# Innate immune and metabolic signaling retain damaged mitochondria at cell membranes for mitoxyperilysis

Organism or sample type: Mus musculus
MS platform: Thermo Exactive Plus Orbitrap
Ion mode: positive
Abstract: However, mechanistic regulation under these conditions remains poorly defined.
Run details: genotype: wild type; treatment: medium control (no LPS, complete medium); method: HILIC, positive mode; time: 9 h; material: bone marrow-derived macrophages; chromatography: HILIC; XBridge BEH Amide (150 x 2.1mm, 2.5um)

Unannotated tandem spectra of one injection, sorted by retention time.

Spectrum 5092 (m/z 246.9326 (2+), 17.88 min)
164.930 100
186.912 10
82.945 3
62.982 2
204.922 2

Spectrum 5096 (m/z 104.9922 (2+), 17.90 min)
91.623 100
71.249 67
121.836 65
51.578 62
57.003 61
94.453 61
77.853 60
70.881 58
73.396 57
67.681 56

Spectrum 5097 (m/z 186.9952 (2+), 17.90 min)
104.992 100

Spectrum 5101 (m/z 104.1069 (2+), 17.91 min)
104.107 100
60.081 14
58.065 1

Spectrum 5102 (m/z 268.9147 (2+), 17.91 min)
104.992 100
186.912 6

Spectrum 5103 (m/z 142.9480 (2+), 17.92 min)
124.938 100
142.948 61

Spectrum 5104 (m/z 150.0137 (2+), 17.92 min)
120.003 100
62.982 74
150.014 70

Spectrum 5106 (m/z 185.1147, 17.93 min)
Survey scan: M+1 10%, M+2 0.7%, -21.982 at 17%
185.115 100
135.731 1
69.334 1
57.338 1
164.767 1
139.667 1
135.070 1
169.775 1
83.788 1
149.320 1

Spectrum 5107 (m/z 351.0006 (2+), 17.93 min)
104.992 100
186.912 39
186.995 12
204.923 6

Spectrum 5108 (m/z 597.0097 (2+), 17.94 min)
104.992 100
186.995 88
268.915 22
268.998 10
350.918 7
186.912 6

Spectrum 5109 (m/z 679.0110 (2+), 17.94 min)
186.995 100
104.992 63
268.998 30
268.915 24
350.918 10
186.912 4

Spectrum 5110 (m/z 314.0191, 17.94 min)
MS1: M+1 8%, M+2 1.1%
150.014 100
120.003 22
62.982 4

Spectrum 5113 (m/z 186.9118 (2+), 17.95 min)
104.992 100
186.912 14
204.923 2

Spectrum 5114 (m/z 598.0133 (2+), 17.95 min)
104.992 100
186.995 76
187.999 29
105.996 16
268.915 16
268.998 8
350.918 6
270.001 6
186.912 4
269.918 3

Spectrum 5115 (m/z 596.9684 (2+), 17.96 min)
104.992 100
186.995 91
268.915 20
268.998 12
350.917 6
186.912 6

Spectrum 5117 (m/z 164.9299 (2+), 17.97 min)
164.930 100
62.982 42

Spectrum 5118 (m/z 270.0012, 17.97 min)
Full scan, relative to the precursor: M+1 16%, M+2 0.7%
104.992 100
105.996 48
186.912 2

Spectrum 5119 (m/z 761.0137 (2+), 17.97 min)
186.995 100
104.992 61
268.998 40
268.915 20
350.918 13
186.912 2

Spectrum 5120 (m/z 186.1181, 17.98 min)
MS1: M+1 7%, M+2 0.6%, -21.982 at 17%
186.118 100
108.990 1
78.885 1

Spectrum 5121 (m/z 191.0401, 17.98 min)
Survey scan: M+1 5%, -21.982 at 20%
191.040 100
173.030 25
62.982 9
150.014 5
120.003 4

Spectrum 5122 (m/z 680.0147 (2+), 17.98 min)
186.995 100
104.992 76
187.999 33
268.998 25
268.915 16
270.001 14
105.996 10
350.918 8
269.918 3
186.912 3

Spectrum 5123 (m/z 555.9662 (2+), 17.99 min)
350.918 100
104.992 84
268.915 70
186.995 36
432.921 13
186.912 8
450.848 6
514.841 5
514.924 5
268.998 4

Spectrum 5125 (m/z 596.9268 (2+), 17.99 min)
104.992 100
186.995 89
268.915 16
268.998 11
350.918 5
186.912 4

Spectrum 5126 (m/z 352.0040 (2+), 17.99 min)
104.992 100
105.996 34
186.912 18
187.999 8
186.995 7
204.923 5

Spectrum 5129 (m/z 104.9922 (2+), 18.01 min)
91.623 100
110.372 49
88.138 47
100.560 45
92.243 43
56.686 43
122.322 42
78.997 40
113.795 39
68.038 37

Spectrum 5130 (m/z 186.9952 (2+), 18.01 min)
104.992 100
204.923 2

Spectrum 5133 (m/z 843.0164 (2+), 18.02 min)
268.998 100
186.995 66
350.917 16
268.915 7
432.921 3
514.924 3

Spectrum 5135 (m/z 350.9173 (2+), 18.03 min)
104.992 100
186.912 25
186.995 12
204.923 4

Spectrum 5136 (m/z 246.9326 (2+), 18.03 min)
164.930 100
186.912 8
82.945 7
104.992 3
204.923 2
62.982 2

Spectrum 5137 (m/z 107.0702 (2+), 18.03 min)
89.060 100
63.044 5
107.070 4
61.048 4
124.643 3
62.280 3
81.505 3
109.439 3
73.170 2
51.615 2

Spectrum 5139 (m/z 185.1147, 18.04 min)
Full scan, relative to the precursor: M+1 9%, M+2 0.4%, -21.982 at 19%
185.115 100
180.848 1
136.102 1
79.076 1
68.942 1

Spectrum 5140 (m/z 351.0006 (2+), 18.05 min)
104.992 100
186.912 22
186.995 12
204.923 3

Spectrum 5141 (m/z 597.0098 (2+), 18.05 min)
104.992 100
186.995 93
268.915 13
268.998 12
350.917 4
186.912 3

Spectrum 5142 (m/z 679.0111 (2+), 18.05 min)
186.995 100
104.992 60
268.998 30
268.915 14
350.917 7

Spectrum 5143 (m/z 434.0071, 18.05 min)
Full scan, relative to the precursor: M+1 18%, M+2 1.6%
104.992 100
105.996 25
186.995 17
187.999 10
186.912 2

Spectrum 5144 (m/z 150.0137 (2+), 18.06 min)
120.003 100
62.982 70
150.014 65

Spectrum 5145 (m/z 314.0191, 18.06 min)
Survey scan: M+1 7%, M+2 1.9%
150.014 100
120.003 21
62.982 4

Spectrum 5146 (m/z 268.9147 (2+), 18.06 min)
104.992 100
186.912 3

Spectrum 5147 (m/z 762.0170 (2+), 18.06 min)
186.995 100
104.992 71
268.998 35
187.999 27
270.001 15
268.915 12
105.996 8
350.917 7

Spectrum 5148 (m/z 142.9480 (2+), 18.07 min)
124.938 100
142.948 61

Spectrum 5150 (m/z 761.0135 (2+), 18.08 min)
186.995 100
104.992 61
268.998 39
268.915 13
350.917 9

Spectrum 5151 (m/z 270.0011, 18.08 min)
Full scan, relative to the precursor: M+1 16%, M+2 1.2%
104.992 100
105.996 49

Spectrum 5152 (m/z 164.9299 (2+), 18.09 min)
164.930 100
62.982 41

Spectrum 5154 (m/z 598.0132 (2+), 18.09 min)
104.992 100
186.995 75
187.999 29
105.996 16
268.915 9
268.998 8
270.001 6
350.917 4
186.912 3

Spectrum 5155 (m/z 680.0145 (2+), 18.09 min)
186.995 100
104.992 72
187.999 33
268.998 24
270.001 14
268.915 10
105.996 10
350.917 5
186.912 2

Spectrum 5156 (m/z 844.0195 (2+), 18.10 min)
268.998 100
186.995 75
270.001 37
187.999 17
350.917 11
268.915 6
351.921 3
514.924 2
432.921 2

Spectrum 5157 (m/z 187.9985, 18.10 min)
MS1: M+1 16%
104.992 100
105.996 96

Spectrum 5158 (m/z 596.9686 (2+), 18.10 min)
104.992 100
186.995 91
268.998 11
268.915 11
350.917 4
186.912 3

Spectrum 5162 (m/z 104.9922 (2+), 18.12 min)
91.622 100
110.979 76
118.963 62
82.526 60
124.351 55
62.224 52
60.661 49
68.316 49
68.334 49
57.428 48

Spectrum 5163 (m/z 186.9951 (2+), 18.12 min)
104.992 100

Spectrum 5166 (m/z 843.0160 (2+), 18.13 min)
268.998 100
186.995 66
350.918 11
268.915 5
514.925 2
432.921 2

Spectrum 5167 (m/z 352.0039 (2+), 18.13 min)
104.992 100
105.996 33
186.912 10
186.995 8
187.999 7
204.923 3

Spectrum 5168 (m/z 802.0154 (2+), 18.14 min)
268.998 100
186.995 79
350.918 19
514.925 15
596.927 11
432.921 9
433.004 6
268.915 4
351.001 3
270.002 3

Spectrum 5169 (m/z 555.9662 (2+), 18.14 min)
350.917 100
104.992 84
268.915 66
186.995 35
432.921 14
186.912 8
514.924 5
450.848 4
268.998 3
514.841 3

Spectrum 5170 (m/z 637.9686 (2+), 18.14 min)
350.918 100
104.992 85
186.995 52
268.915 33
432.921 28
514.924 22
268.998 16
596.927 5
186.912 4
514.842 3

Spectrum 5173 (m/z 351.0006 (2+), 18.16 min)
104.992 100
186.912 15
186.995 12
204.923 2

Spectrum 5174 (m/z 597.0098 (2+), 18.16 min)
104.992 100
186.995 92
268.998 11
268.915 9
350.918 4
186.912 2

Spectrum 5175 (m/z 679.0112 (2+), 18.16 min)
186.995 100
104.992 61
268.998 31
268.915 9
350.917 5

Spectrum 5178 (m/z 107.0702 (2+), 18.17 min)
89.060 100
63.044 7
99.673 3
67.515 3
52.785 3
121.228 3
103.732 3
52.411 3
53.368 2

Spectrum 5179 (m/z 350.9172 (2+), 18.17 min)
104.992 100
186.912 15
186.995 12
204.922 2

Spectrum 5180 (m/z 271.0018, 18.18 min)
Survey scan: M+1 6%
104.992 100
106.997 43
105.996 11

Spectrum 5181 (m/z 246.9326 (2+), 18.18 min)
164.930 100
82.945 11
186.912 8
104.992 5
204.922 3
62.982 2

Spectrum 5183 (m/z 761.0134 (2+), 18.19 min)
186.995 100
104.992 60
268.998 41
268.915 9
350.917 6

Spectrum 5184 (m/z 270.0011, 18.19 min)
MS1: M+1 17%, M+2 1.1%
104.992 100
105.996 50

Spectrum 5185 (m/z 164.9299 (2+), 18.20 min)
164.930 100
62.982 44

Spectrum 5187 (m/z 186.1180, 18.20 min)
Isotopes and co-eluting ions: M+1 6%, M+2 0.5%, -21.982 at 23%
186.118 100
89.023 1
85.942 1
79.099 1

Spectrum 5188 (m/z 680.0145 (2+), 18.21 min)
186.995 100
104.992 71
187.999 32
268.998 24
270.001 14
105.996 10
268.915 8
350.917 4

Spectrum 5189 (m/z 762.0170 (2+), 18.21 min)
186.995 100
104.992 70
268.998 35
187.999 26
270.001 15
268.915 8
105.996 7
350.917 5

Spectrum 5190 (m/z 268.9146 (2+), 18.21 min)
104.992 100
186.912 2

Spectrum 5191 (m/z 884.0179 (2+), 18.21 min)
268.998 100
186.995 62
514.924 10
350.917 9
433.004 9
596.927 8
432.921 5
351.001 4
270.001 4

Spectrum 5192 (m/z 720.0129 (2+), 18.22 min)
104.992 100
186.995 82
268.998 42
350.917 39
268.915 11
432.921 10
514.924 7
514.841 2

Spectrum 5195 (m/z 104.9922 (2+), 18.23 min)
91.622 100
122.736 14
111.577 14
70.516 14
63.822 14
55.637 13
74.229 13
120.809 13
57.724 12
53.501 11

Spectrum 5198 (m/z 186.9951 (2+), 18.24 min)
104.992 100

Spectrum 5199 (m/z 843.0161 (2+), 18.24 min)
268.998 100
186.995 66
350.918 9
268.915 4

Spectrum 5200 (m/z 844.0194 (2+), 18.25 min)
268.998 100
186.995 74
270.001 37
187.999 17
350.918 8
268.915 4
351.921 2

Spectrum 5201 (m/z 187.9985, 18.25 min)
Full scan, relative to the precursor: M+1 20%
104.992 100
105.996 100
91.622 4

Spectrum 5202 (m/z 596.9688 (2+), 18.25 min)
104.992 100
186.995 91
268.998 11
268.915 7
350.918 3
186.912 2

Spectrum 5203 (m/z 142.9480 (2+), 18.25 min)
124.938 100
142.948 60

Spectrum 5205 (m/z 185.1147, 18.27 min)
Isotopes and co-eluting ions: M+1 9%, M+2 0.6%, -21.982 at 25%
185.115 100
131.985 1
54.984 1
57.040 1

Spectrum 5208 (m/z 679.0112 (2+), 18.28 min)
186.995 100
104.992 60
268.998 30
268.915 8
350.918 4

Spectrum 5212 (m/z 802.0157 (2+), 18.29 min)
268.998 100
186.995 76
350.918 14
514.925 12
596.927 8
432.921 7
433.004 6
351.001 3
270.002 3
268.915 3

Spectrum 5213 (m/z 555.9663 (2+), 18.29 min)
350.918 100
104.992 86
268.915 68
186.995 37
432.921 13
186.912 7
514.924 4
268.998 4
450.848 3
514.841 3

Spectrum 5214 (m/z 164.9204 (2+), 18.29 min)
62.982 100
164.921 87

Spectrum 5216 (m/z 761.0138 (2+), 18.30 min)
186.995 100
104.992 58
268.998 40
268.915 9
350.918 5

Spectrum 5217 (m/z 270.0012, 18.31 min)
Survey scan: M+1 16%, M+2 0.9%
104.992 100
105.996 50

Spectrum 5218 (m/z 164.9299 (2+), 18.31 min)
164.930 100
62.982 42

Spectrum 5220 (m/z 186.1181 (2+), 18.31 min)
186.118 100
153.451 1
152.917 1
194.893 1
79.327 1
77.764 1
144.881 1
67.593 1
58.650 1
59.687 1

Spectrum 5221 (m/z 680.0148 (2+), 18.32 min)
186.995 100
104.992 70
187.999 32
268.998 25
270.001 15
105.996 9
268.915 7
350.918 3

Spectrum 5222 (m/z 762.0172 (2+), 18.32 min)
186.995 100
104.992 67
268.998 35
187.999 26
270.001 15
105.996 8
268.915 7
350.917 4

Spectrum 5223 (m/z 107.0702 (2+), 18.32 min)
89.060 100
63.044 15
91.623 12
91.054 3
107.070 3
79.054 3
122.420 3
112.026 3
92.081 3
56.235 3

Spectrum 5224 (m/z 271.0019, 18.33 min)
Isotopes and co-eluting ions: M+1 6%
104.992 100
106.997 44
105.996 12

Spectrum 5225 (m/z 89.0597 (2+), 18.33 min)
89.060 100
72.044 11
91.622 3
109.108 3
55.112 2
76.460 2
76.998 2
68.479 2
69.199 2
106.497 2

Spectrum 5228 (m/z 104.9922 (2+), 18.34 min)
91.622 100
64.658 73
75.763 67
100.740 66
58.226 65
70.792 64
72.149 61
107.539 57
55.485 55
65.080 53

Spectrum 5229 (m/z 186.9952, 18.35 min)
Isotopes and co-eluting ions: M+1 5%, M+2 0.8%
104.992 100

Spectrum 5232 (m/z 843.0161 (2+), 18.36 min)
186.995 100
268.998 65
104.992 46
350.917 6
268.915 6

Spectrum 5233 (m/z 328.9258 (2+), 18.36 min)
164.921 100
186.912 19
204.923 4

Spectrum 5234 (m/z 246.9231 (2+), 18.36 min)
164.921 100
164.930 35
82.945 5
186.912 3
104.992 2

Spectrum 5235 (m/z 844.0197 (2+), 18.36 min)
186.995 100
268.998 57
104.992 52
187.999 22
270.001 21
105.996 5
268.915 5
350.917 5

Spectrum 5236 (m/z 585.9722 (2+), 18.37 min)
104.992 100
328.926 95
246.923 74
186.995 52
410.929 26
164.920 20
410.846 11
222.914 11
268.998 7
492.933 6

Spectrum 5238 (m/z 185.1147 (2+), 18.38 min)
185.115 100
182.073 1
203.590 1
116.047 1
103.858 1
178.614 1
115.863 1
97.840 1
65.125 1
120.191 1

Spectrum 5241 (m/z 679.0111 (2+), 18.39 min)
186.995 100
104.992 58
268.998 30
268.915 8
350.917 4

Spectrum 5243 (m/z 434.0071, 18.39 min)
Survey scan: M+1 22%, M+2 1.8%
104.992 100
105.996 25
186.995 16
187.999 10

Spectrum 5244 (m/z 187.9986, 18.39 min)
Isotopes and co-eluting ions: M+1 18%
104.992 100
105.996 94

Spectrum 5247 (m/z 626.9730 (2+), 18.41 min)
104.992 100
328.926 96
246.923 56
186.995 55
410.929 36
164.920 13
492.933 12
410.846 11
268.998 10
492.850 9

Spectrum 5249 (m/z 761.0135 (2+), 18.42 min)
186.995 100
104.992 59
268.998 39
268.915 8
350.917 5

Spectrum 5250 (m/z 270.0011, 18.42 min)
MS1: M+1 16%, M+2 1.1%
104.992 100
105.996 48

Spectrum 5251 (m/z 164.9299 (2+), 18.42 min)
164.930 100
62.982 44

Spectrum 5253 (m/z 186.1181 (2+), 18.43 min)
186.118 100
179.611 2
132.977 1
112.200 1
102.311 1
74.533 1
166.906 1
58.469 1
101.298 1
119.438 1

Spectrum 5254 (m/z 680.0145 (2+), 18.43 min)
186.995 100
104.992 71
187.999 32
268.998 25
270.002 14
105.996 9
268.915 6
350.917 4

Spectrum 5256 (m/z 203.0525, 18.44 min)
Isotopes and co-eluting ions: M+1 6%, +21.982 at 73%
203.053 100
169.216 2
160.924 2
148.916 1
60.010 1

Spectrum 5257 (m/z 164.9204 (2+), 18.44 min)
62.982 100

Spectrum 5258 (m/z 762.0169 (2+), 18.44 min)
186.995 100
104.992 69
268.998 35
187.999 26
270.001 15
105.996 7
268.915 7
350.918 5

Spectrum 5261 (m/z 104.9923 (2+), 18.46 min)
91.622 100
104.992 16
124.914 16
83.254 15
74.006 15
95.277 14

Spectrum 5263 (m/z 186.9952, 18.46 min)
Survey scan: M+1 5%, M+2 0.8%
104.992 100
91.622 2

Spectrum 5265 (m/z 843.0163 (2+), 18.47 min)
186.995 100
268.998 64
104.992 46
350.918 6
268.915 5

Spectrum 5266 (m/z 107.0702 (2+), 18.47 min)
89.060 100
63.044 7
107.071 5
92.746 4
119.061 4
79.054 4
82.480 4
118.653 4
120.541 4
77.824 3

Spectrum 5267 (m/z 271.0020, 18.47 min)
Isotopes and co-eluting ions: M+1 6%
104.992 100
106.997 43
105.996 11

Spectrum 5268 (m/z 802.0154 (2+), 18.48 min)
268.998 100
186.995 76
350.918 13
514.925 11
596.927 7
432.921 7
433.004 6
270.002 4
351.001 3
268.915 2
